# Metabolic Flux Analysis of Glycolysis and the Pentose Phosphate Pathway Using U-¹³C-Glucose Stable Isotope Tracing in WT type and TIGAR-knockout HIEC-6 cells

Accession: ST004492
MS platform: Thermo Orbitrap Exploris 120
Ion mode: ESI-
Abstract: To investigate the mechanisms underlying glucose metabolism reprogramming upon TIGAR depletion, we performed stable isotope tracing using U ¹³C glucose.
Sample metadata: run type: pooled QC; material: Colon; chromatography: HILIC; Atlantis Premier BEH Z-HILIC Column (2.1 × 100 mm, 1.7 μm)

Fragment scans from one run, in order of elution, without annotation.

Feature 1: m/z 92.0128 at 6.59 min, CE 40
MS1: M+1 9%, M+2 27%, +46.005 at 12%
# Ion m/z	Rel. Int.
66.0099	100.0
65.0146	56.0

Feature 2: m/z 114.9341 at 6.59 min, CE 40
# Ion m/z	Rel. Int.
114.9342	100.0
97.9314	21.5
71.0138	9.3
99.9259	8.3
84.9389	4.9
97.0864	1.8

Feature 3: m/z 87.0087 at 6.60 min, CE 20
# Ion m/z	Rel. Int.
87.0088	100.0
83.2456	50.4

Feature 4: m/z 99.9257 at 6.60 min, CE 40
# Ion m/z	Rel. Int.
99.9259	100.0
71.4556	3.7
58.4694	3.4

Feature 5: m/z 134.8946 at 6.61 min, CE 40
# Ion m/z	Rel. Int.
134.8946	100.0
99.9258	4.4
66.0097	1.7
108.0317	0.6

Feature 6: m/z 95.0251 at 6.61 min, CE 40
# Ion m/z	Rel. Int.
95.0251	100.0
76.9701	80.5
82.1077	6.7

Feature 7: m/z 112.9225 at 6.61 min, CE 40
# Ion m/z	Rel. Int.
68.9959	100.0
112.9226	16.0
107.0446	9.4
108.0969	9.1
51.9322	9.0

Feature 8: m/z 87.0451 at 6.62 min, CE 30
# Ion m/z	Rel. Int.
87.0455	100.0
60.8008	21.3

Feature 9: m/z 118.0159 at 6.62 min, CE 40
# Ion m/z	Rel. Int.
118.0159	100.0
100.9260	54.8
90.0099	26.2
66.0097	8.1
74.0250	4.9
59.9700	2.6

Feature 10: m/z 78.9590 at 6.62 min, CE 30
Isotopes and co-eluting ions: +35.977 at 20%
# Ion m/z	Rel. Int.
78.9591	100.0
78.9190	1.1
79.0174	0.7

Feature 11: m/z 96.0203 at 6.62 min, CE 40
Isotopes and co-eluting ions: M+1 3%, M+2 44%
# Ion m/z	Rel. Int.
96.0206	100.0
78.9592	12.9
77.0623	2.1

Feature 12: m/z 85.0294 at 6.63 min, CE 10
# Ion m/z	Rel. Int.
85.0044	100.0
84.9907	48.7
85.0294	18.9
84.9511	15.4
